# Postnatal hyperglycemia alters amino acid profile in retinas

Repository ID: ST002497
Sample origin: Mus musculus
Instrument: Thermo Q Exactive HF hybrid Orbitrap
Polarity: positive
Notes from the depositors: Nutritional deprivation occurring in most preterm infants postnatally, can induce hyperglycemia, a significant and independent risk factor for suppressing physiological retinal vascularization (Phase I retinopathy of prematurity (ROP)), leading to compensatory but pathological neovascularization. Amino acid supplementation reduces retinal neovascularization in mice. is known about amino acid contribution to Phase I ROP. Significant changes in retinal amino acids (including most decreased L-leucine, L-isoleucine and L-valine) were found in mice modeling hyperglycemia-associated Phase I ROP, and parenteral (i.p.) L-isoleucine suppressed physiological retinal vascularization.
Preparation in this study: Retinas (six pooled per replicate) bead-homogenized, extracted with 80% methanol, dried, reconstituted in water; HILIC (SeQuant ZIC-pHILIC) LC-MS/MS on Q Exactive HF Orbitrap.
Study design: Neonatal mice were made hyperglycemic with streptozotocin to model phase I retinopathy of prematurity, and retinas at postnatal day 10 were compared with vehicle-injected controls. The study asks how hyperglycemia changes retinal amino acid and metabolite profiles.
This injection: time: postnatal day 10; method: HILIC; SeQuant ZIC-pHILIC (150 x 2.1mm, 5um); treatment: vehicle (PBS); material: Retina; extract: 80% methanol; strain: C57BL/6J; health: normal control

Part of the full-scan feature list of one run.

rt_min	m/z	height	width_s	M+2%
20.21	184.1301	9.1e4	26	-
20.21	198.1038	5.9e4	26	-
20.21	276.0738	4.9e4	25	-
20.21	295.0774	3.8e4	26	-
20.23	241.0642	6.2e4	25	-
20.23	229.1166	6.0e4	20	-
20.25	184.1237	3.4e5	28	-
20.25	207.1088	1.2e5	24	-
20.25	185.0821	7.3e4	19	-
20.25	229.0906	5.9e4	24	-
20.25	145.1082	4.6e4	27	-
20.27	70.0658	7.4e4	29	-
20.27	138.1053	6.3e4	27	-
20.27	146.0923	4.1e4	30	-
20.27	319.0296	3.7e4	28	-
20.29	175.0764	4.2e5	5	-
20.29	185.1715	6.2e4	5	-
20.32	180.0443	1.1e5	259	-
20.34	127.0979	2.9e5	27	-
20.36	175.1610	3.1e5	9	-
20.36	162.9843	4.5e4	543	-
20.77	186.9118	5.5e4	236	-
20.98	142.9386	7.7e4	185	-
20.98	220.9252	4.4e4	171	-
21.00	164.9205	9.9e4	226	-
21.33	137.9838	1.3e5	186	-
21.72	136.9498	5.2e4	202	-
22.09	157.1699	1.6e5	109	-
22.11	97.9918	2.1e5	296	-
22.11	382.3160	4.8e4	225	-
22.16	96.9578	5.1e4	208	-
22.39	105.1027	3.7e4	272	-
22.50	203.9555	8.7e4	219	-
22.53	123.0405	7.9e4	511	-
22.57	162.9290	1.0e5	225	-
22.59	72.0815	1.8e5	217	-
22.71	197.0167	4.2e4	218	-
22.78	143.0396	1.9e5	209	-
23.10	202.9214	2.0e5	225	-
23.29	308.8855	4.4e4	112	-
